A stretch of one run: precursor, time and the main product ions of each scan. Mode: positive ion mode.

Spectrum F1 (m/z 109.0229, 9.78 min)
mz 90.9484 | height 63; mz 81.0704 | height 45; mz 72.9380 | height 82; mz 70.9425 | height 53; mz 68.0502 | height 65; mz 67.0550 | height 100

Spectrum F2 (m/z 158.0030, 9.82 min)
mz 148.0185 | height 20; mz 141.0182 | height 10; mz 130.0083 | height 17; mz 125.0027 | height 100; mz 123.1175 | height 2; mz 120.0237 | height 14; mz 117.9597 | height 3; mz 113.0235 | height 3; mz 112.1127 | height 4; mz 106.9924 | height 52; mz 102.0918 | height 3; mz 97.0082 | height 73; mz 95.0862 | height 4; mz 85.0664 | height 3; mz 78.9977 | height 16; mz 68.8900 | height 3; mz 58.0661 | height 3; mz 55.9352 | height 4

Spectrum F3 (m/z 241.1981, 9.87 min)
mz 241.1982 | height 23; mz 208.7681 | height 3; mz 200.2009 | height 4; mz 178.9971 | height 3; mz 116.0530 | height 19; mz 115.0578 | height 4; mz 95.0861 | height 3; mz 93.0372 | height 100; mz 75.0268 | height 38; mz 69.0705 | height 4; mz 57.0709 | height 3

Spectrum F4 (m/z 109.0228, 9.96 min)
mz 86.0071 | height 40; mz 72.9375 | height 63; mz 68.0502 | height 73; mz 67.0550 | height 100

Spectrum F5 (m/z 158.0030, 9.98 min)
mz 148.0186 | height 18; mz 141.0183 | height 8; mz 130.0081 | height 14; mz 125.0028 | height 100; mz 120.0239 | height 10; mz 112.1126 | height 3; mz 112.0757 | height 3; mz 106.9924 | height 46; mz 97.0082 | height 65; mz 78.9976 | height 12; mz 55.9351 | height 4; mz 53.0393 | height 2

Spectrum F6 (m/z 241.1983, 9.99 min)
mz 241.1983 | height 24; mz 213.1662 | height 2; mz 208.9113 | height 2; mz 200.2012 | height 4; mz 120.8954 | height 2; mz 116.0531 | height 19; mz 115.0577 | height 4; mz 93.0372 | height 100; mz 89.0776 | height 2; mz 81.0706 | height 2; mz 75.0268 | height 33; mz 67.0549 | height 2; mz 55.0550 | height 3; mz 51.0630 | height 2

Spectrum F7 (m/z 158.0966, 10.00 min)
mz 158.0965 | height 100; mz 148.0187 | height 10; mz 141.0185 | height 10; mz 130.0078 | height 9; mz 125.0028 | height 52; mz 120.0239 | height 5; mz 117.9602 | height 2; mz 112.1124 | height 2; mz 112.0761 | height 2; mz 106.9924 | height 21; mz 97.0081 | height 35; mz 78.9978 | height 7; mz 76.9337 | height 1; mz 72.0452 | height 2; mz 58.0659 | height 2; mz 55.9353 | height 6; mz 53.0395 | height 1

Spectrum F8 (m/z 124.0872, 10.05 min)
mz 124.0871 | height 100; mz 112.0397 | height 20; mz 106.0641 | height 5; mz 96.0450 | height 9

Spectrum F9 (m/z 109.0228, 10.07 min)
mz 87.0047 | height 59; mz 81.0705 | height 44; mz 72.9379 | height 80; mz 68.0503 | height 100; mz 67.0551 | height 83

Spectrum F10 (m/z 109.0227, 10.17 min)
mz 87.0051 | height 57; mz 72.9379 | height 76; mz 68.0500 | height 75; mz 67.0551 | height 100; mz 54.0156 | height 47

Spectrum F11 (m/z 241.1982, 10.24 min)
mz 241.1978 | height 24; mz 200.2014 | height 6; mz 194.0152 | height 2; mz 116.0529 | height 23; mz 115.0577 | height 5; mz 95.0862 | height 3; mz 93.0372 | height 100; mz 75.0268 | height 36; mz 70.9929 | height 2; mz 62.9905 | height 4

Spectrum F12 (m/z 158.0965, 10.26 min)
mz 158.0965 | height 100; mz 148.0186 | height 9; mz 141.0185 | height 8; mz 130.0080 | height 6; mz 128.9511 | height 2; mz 125.0028 | height 45; mz 120.0240 | height 4; mz 117.9599 | height 3; mz 113.0238 | height 2; mz 106.9924 | height 20; mz 97.0082 | height 30; mz 95.0858 | height 1; mz 95.0494 | height 2; mz 78.9978 | height 6; mz 76.9339 | height 2; mz 55.9352 | height 4

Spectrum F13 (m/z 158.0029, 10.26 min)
mz 152.1092 | height 2; mz 148.0188 | height 18; mz 141.0185 | height 10; mz 130.0079 | height 17; mz 125.0027 | height 100; mz 120.0237 | height 12; mz 117.9598 | height 4; mz 115.9643 | height 3; mz 113.0222 | height 3; mz 106.9925 | height 39; mz 97.0081 | height 65; mz 95.0863 | height 4; mz 95.0497 | height 3; mz 81.9708 | height 2; mz 78.9976 | height 11; mz 55.9352 | height 4

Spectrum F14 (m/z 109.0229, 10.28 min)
mz 87.0049 | height 69; mz 86.1204 | height 37; mz 72.9379 | height 100; mz 70.9429 | height 32; mz 68.0502 | height 62; mz 67.0549 | height 90

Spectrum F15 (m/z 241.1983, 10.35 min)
mz 241.1983 | height 27; mz 217.2505 | height 2; mz 200.2009 | height 6; mz 167.8022 | height 2; mz 142.1233 | height 2; mz 116.0530 | height 21; mz 115.0579 | height 4; mz 98.0436 | height 2; mz 93.0373 | height 100; mz 81.0705 | height 3; mz 81.0011 | height 3; mz 75.0269 | height 35; mz 71.9590 | height 2; mz 69.0707 | height 2; mz 62.9908 | height 4; mz 57.0709 | height 3; mz 55.0552 | height 3

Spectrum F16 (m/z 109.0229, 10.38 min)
mz 105.0434 | height 32; mz 87.0046 | height 100; mz 72.9380 | height 48; mz 68.0503 | height 97; mz 68.0265 | height 81; mz 68.0236 | height 39; mz 67.0550 | height 65

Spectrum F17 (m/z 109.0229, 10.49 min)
mz 105.0142 | height 36; mz 102.0293 | height 33; mz 90.9484 | height 81; mz 87.0045 | height 100; mz 72.9380 | height 82; mz 70.9428 | height 52; mz 68.0502 | height 84; mz 67.0550 | height 66

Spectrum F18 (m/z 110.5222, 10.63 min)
mz 93.4898 | height 31; mz 90.9480 | height 43; mz 90.4050 | height 39; mz 87.0048 | height 66; mz 74.3175 | height 34; mz 72.9380 | height 47; mz 68.1249 | height 39; mz 68.1217 | height 100; mz 65.3103 | height 34; mz 59.5587 | height 41; mz 50.7879 | height 35

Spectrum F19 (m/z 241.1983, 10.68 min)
mz 241.1981 | height 25; mz 213.1656 | height 2; mz 200.2007 | height 17; mz 176.9595 | height 3; mz 128.9279 | height 2; mz 116.0531 | height 25; mz 115.0580 | height 5; mz 95.0856 | height 4; mz 93.0373 | height 100; mz 81.0708 | height 2; mz 75.0269 | height 41; mz 73.0295 | height 2; mz 69.0708 | height 3; mz 57.0708 | height 5; mz 55.0549 | height 4

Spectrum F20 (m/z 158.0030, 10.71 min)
mz 158.0027 | height 4; mz 148.0190 | height 14; mz 141.0181 | height 9; mz 130.0081 | height 14; mz 128.9504 | height 4; mz 125.0028 | height 100; mz 120.0239 | height 8; mz 117.9601 | height 4; mz 112.1122 | height 5; mz 106.9924 | height 41; mz 97.0081 | height 67; mz 95.0500 | height 4; mz 78.9977 | height 12; mz 76.9339 | height 4; mz 55.9352 | height 5; mz 53.0734 | height 3; mz 53.0393 | height 3; mz 50.9669 | height 3

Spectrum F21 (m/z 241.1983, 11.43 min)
mz 241.1983 | height 41; mz 213.1662 | height 3; mz 203.0392 | height 2; mz 200.2003 | height 15; mz 185.8290 | height 2; mz 176.9588 | height 4; mz 137.9414 | height 2; mz 130.9668 | height 3; mz 116.0529 | height 26; mz 115.0579 | height 5; mz 93.0372 | height 100; mz 75.0268 | height 40; mz 69.0707 | height 3; mz 60.0702 | height 3; mz 57.0707 | height 4; mz 55.0552 | height 3

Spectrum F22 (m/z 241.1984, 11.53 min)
mz 241.1983 | height 39; mz 218.2099 | height 3; mz 213.1694 | height 4; mz 208.9778 | height 3; mz 200.2015 | height 13; mz 154.8466 | height 3; mz 116.0530 | height 26; mz 115.0579 | height 11; mz 101.9003 | height 2; mz 95.0862 | height 3; mz 93.0372 | height 100; mz 83.0858 | height 3; mz 77.0427 | height 3; mz 75.0268 | height 38; mz 74.0606 | height 3; mz 69.0708 | height 3; mz 67.0550 | height 3; mz 57.0707 | height 3

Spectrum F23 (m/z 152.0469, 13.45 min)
mz 139.9882 | height 4; mz 138.9801 | height 13; mz 133.9747 | height 20; mz 131.9743 | height 1; mz 120.0258 | height 3; mz 117.9599 | height 2; mz 116.9725 | height 8; mz 115.9644 | height 52; mz 113.9640 | height 5; mz 112.0182 | height 3; mz 111.0206 | height 100; mz 110.0205 | height 2; mz 100.0148 | height 7; mz 99.0141 | height 2; mz 98.9617 | height 2; mz 97.0101 | height 29; mz 89.0025 | height 2; mz 88.0049 | height 61; mz 87.0047 | height 3; mz 78.9995 | height 6; mz 69.9941 | height 2; mz 57.9356 | height 2

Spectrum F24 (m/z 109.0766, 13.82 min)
mz 109.0765 | height 100; mz 87.0044 | height 3; mz 86.0072 | height 3; mz 72.9378 | height 3; mz 68.0504 | height 5

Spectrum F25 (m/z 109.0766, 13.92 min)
mz 109.0765 | height 100; mz 87.0047 | height 3; mz 72.9378 | height 3; mz 68.0503 | height 7

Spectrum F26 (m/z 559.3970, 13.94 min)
mz 559.3964 | height 100; mz 455.3384 | height 3; mz 339.2493 | height 4; mz 337.2343 | height 32; mz 147.9256 | height 2

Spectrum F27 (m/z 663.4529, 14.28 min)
mz 663.4540 | height 100; mz 607.3901 | height 9; mz 588.3330 | height 2; mz 551.3290 | height 4; mz 495.2660 | height 74; mz 478.7144 | height 2; mz 474.3966 | height 2; mz 439.2034 | height 64; mz 392.1397 | height 2; mz 383.1408 | height 30; mz 327.0783 | height 79; mz 251.0467 | height 11; mz 147.1170 | height 5; mz 113.8987 | height 2; mz 91.0549 | height 5; mz 84.0371 | height 2; mz 69.0702 | height 2; mz 57.0708 | height 97; mz 54.0525 | height 2; mz 53.0031 | height 2

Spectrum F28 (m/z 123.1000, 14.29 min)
mz 123.1001 | height 100; mz 83.0609 | height 2; mz 82.0736 | height 1; mz 82.0656 | height 1; mz 82.0529 | height 1; mz 80.0580 | height 1; mz 68.0314 | height 1

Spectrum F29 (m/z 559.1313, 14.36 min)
mz 559.1318 | height 100; mz 546.2430 | height 2; mz 408.6548 | height 2; mz 325.6724 | height 2; mz 298.8416 | height 2; mz 262.8644 | height 2; mz 212.9415 | height 2; mz 67.0550 | height 2

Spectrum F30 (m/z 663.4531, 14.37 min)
mz 663.4540 | height 100; mz 607.3914 | height 9; mz 551.3298 | height 4; mz 495.2663 | height 87; mz 470.1893 | height 1; mz 443.6778 | height 1; mz 439.2037 | height 67; mz 431.7966 | height 1; mz 383.9875 | height 1; mz 383.1402 | height 30; mz 363.7179 | height 1; mz 347.1975 | height 1; mz 327.0782 | height 61; mz 307.1104 | height 1; mz 251.0470 | height 9; mz 233.0369 | height 2; mz 147.1170 | height 6; mz 105.0704 | height 1; mz 91.0548 | height 5; mz 57.0708 | height 84; mz 53.0030 | height 2

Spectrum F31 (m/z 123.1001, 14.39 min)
mz 123.1003 | height 100; mz 83.0610 | height 3; mz 82.0661 | height 1

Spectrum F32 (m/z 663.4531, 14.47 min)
mz 663.4536 | height 100; mz 607.3903 | height 10; mz 551.3284 | height 3; mz 495.2662 | height 68; mz 439.2034 | height 59; mz 439.1532 | height 1; mz 383.1402 | height 29; mz 327.0782 | height 67; mz 307.1088 | height 1; mz 251.0468 | height 8; mz 233.0365 | height 1; mz 227.7889 | height 1; mz 147.1172 | height 5; mz 105.0706 | height 1; mz 91.0551 | height 5; mz 57.0708 | height 74; mz 53.0030 | height 2

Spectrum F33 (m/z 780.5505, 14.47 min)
mz 780.5490 | height 85; mz 184.0733 | height 15; mz 146.9819 | height 100; mz 125.0001 | height 7; mz 109.1015 | height 13; mz 104.1075 | height 6; mz 97.1019 | height 6; mz 95.0860 | height 30; mz 93.0705 | height 7; mz 86.0971 | height 93; mz 85.1019 | height 9; mz 83.0861 | height 10; mz 81.0706 | height 35; mz 79.0550 | height 8; mz 71.0863 | height 17; mz 71.0738 | height 24; mz 69.0707 | height 13; mz 67.0550 | height 40; mz 60.0816 | height 5; mz 57.0707 | height 38; mz 56.0503 | height 9; mz 55.0551 | height 18

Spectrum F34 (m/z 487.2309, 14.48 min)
mz 487.2313 | height 100; mz 367.2802 | height 3; mz 339.1683 | height 2; mz 142.9391 | height 11; mz 63.9768 | height 2; mz 50.9442 | height 2

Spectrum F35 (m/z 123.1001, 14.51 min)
mz 123.1003 | height 100; mz 83.0611 | height 2; mz 82.0658 | height 1; mz 82.0531 | height 1

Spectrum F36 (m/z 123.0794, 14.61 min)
mz 83.0610 | height 100; mz 82.0657 | height 48

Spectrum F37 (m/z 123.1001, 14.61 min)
mz 123.1001 | height 100; mz 119.8951 | height 1; mz 108.0765 | height 1; mz 83.0609 | height 2; mz 82.0656 | height 1; mz 82.0532 | height 1; mz 80.0579 | height 1

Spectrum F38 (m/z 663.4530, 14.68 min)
mz 663.4534 | height 87; mz 607.3914 | height 10; mz 551.3265 | height 8; mz 495.2658 | height 100; mz 439.2033 | height 85; mz 383.1404 | height 36; mz 327.0783 | height 67; mz 289.7170 | height 3; mz 251.0462 | height 11; mz 166.1098 | height 3; mz 147.1172 | height 8; mz 138.1751 | height 3; mz 136.9416 | height 3; mz 129.1181 | height 2; mz 102.9978 | height 3; mz 91.0547 | height 7; mz 57.0708 | height 100; mz 51.9355 | height 3

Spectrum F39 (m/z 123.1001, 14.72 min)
mz 123.1000 | height 100; mz 83.0609 | height 2; mz 82.0654 | height 1; mz 82.0531 | height 2

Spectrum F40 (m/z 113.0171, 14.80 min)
mz 84.0894 | height 62; mz 83.0610 | height 82; mz 69.0340 | height 28; mz 58.0659 | height 100

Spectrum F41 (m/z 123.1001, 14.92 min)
mz 123.1003 | height 100; mz 118.0669 | height 1; mz 83.0610 | height 2; mz 82.0661 | height 1; mz 79.0551 | height 1

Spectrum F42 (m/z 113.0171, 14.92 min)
mz 84.0896 | height 43; mz 83.0612 | height 100; mz 72.0818 | height 37; mz 58.0661 | height 84; mz 56.0583 | height 37

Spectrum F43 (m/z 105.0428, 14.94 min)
mz 64.0166 | height 100; mz 61.0849 | height 19; mz 60.0817 | height 15

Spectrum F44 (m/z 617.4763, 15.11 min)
mz 617.4751 | height 100; mz 538.0494 | height 5; mz 424.0269 | height 4; mz 339.2515 | height 41; mz 326.2599 | height 4; mz 146.9124 | height 3; mz 95.0864 | height 5; mz 76.8987 | height 3

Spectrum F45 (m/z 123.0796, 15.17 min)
mz 95.0616 | height 7; mz 83.0611 | height 26; mz 82.0534 | height 100

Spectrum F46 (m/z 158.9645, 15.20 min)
mz 90.9774 | height 100; mz 73.1075 | height 3; mz 72.0451 | height 11; mz 70.0661 | height 3; mz 58.0662 | height 6; mz 57.0710 | height 3

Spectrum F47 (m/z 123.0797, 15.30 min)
mz 83.0611 | height 10; mz 83.0565 | height 2; mz 82.0534 | height 100

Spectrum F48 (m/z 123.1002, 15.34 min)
mz 123.1002 | height 100; mz 108.0767 | height 1; mz 83.0610 | height 2; mz 82.0534 | height 7; mz 80.0583 | height 1

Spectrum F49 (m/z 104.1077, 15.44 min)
mz 104.1077 | height 100; mz 85.9071 | height 1; mz 64.0167 | height 13; mz 60.0817 | height 29; mz 58.0660 | height 5

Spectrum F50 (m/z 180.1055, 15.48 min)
mz 180.1055 | height 100; mz 139.9879 | height 3; mz 120.0117 | height 8; mz 116.9724 | height 4; mz 115.0062 | height 3; mz 96.9959 | height 35; mz 78.9854 | height 2; mz 74.9358 | height 1; mz 60.0817 | height 34; mz 57.9358 | height 1

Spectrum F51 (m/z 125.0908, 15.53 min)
mz 125.0911 | height 100; mz 106.7196 | height 5; mz 75.6959 | height 5; mz 75.6633 | height 5; mz 54.0270 | height 5

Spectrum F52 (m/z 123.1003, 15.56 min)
mz 123.1004 | height 100; mz 108.0772 | height 1; mz 83.0612 | height 2; mz 82.0660 | height 1; mz 78.8974 | height 1

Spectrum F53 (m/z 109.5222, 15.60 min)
mz 84.1806 | height 94; mz 78.4906 | height 91; mz 71.9409 | height 100; mz 62.8024 | height 82

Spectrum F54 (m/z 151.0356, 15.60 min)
mz 151.0355 | height 4; mz 139.9883 | height 7; mz 138.9804 | height 27; mz 133.9750 | height 32; mz 131.9747 | height 3; mz 128.0197 | height 13; mz 120.0261 | height 4; mz 116.9724 | height 17; mz 115.9646 | height 100; mz 113.9642 | height 9; mz 112.9674 | height 7; mz 111.0208 | height 82; mz 105.0040 | height 4; mz 100.0250 | height 7; mz 98.9619 | height 3; mz 98.0143 | height 4; mz 97.0102 | height 38; mz 88.0050 | height 76; mz 87.0048 | height 4; mz 86.9936 | height 3; mz 78.9996 | height 8; mz 57.9357 | height 4

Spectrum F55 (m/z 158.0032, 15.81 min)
mz 158.0029 | height 3; mz 153.9563 | height 5; mz 148.0188 | height 12; mz 146.9616 | height 8; mz 141.0190 | height 3; mz 135.9456 | height 8; mz 130.0084 | height 8; mz 128.9512 | height 15; mz 125.9614 | height 3; mz 125.0030 | height 100; mz 120.0241 | height 7; mz 117.9600 | height 6; mz 115.9648 | height 2; mz 112.1128 | height 4; mz 106.9926 | height 46; mz 97.0083 | height 60; mz 90.9485 | height 5; mz 88.9693 | height 4; mz 78.9978 | height 15; mz 76.9338 | height 3; mz 72.9380 | height 8; mz 55.9354 | height 47

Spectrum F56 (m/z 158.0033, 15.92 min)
mz 153.9564 | height 5; mz 148.0189 | height 10; mz 146.9618 | height 10; mz 141.0187 | height 4; mz 135.9454 | height 8; mz 130.0084 | height 5; mz 128.9511 | height 17; mz 125.9614 | height 5; mz 125.0030 | height 100; mz 120.0239 | height 4; mz 117.9599 | height 3; mz 112.1130 | height 2; mz 107.9512 | height 5; mz 106.9926 | height 50; mz 97.0083 | height 61; mz 90.9484 | height 6; mz 88.9691 | height 3; mz 78.9978 | height 14; mz 76.9338 | height 3; mz 72.9380 | height 12; mz 71.9302 | height 2; mz 55.9354 | height 67

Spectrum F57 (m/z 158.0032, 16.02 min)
mz 158.0035 | height 3; mz 153.9565 | height 9; mz 148.0191 | height 6; mz 146.9617 | height 14; mz 141.0185 | height 5; mz 135.9459 | height 12; mz 130.0085 | height 6; mz 128.9511 | height 21; mz 125.9616 | height 5; mz 125.0029 | height 100; mz 120.0241 | height 4; mz 117.9604 | height 6; mz 107.9511 | height 4; mz 106.9925 | height 48; mz 97.0083 | height 58; mz 90.9485 | height 7; mz 88.9691 | height 5; mz 78.9979 | height 16; mz 76.9337 | height 3; mz 72.9380 | height 15; mz 70.9587 | height 3; mz 55.9353 | height 77

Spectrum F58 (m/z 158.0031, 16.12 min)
mz 153.9563 | height 7; mz 148.0186 | height 4; mz 146.9615 | height 15; mz 141.0184 | height 4; mz 135.9457 | height 12; mz 130.0082 | height 2; mz 128.9511 | height 22; mz 125.9616 | height 6; mz 125.0029 | height 100; mz 120.0237 | height 3; mz 117.9600 | height 4; mz 107.9510 | height 5; mz 106.9925 | height 44; mz 97.0083 | height 62; mz 90.9486 | height 7; mz 88.9691 | height 5; mz 78.9978 | height 14; mz 76.9338 | height 2; mz 74.9384 | height 3; mz 72.9380 | height 13; mz 71.9301 | height 4; mz 55.9353 | height 81

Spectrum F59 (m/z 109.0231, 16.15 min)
mz 96.0101 | height 15; mz 95.0122 | height 4; mz 90.9483 | height 32; mz 88.9529 | height 9; mz 87.0048 | height 100; mz 86.0071 | height 43; mz 72.9379 | height 64; mz 71.9301 | height 7; mz 70.9427 | height 23; mz 67.0552 | height 8; mz 55.9354 | height 20; mz 53.9400 | height 6

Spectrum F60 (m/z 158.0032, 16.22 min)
mz 153.9565 | height 8; mz 148.0188 | height 3; mz 146.9616 | height 16; mz 141.0181 | height 3; mz 135.9455 | height 15; mz 128.9512 | height 23; mz 125.9616 | height 8; mz 125.0029 | height 100; mz 117.9600 | height 5; mz 111.9690 | height 5; mz 107.9510 | height 6; mz 106.9926 | height 46; mz 105.9354 | height 3; mz 97.0083 | height 64; mz 90.9485 | height 9; mz 88.9690 | height 6; mz 78.9979 | height 14; mz 76.9337 | height 5; mz 74.9384 | height 3; mz 72.9380 | height 14; mz 70.9427 | height 3; mz 55.9354 | height 78

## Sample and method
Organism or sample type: Mus musculus
Acquired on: Q Exactive
Preparation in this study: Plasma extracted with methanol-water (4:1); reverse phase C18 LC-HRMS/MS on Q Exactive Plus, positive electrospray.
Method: C18 positive, Q Exactive Plus
Material: blood plasma
Extract: methanol-water (4:1)
Strain: C57Bl/6j
Treatment: antibiotics
Health: healthy
Study: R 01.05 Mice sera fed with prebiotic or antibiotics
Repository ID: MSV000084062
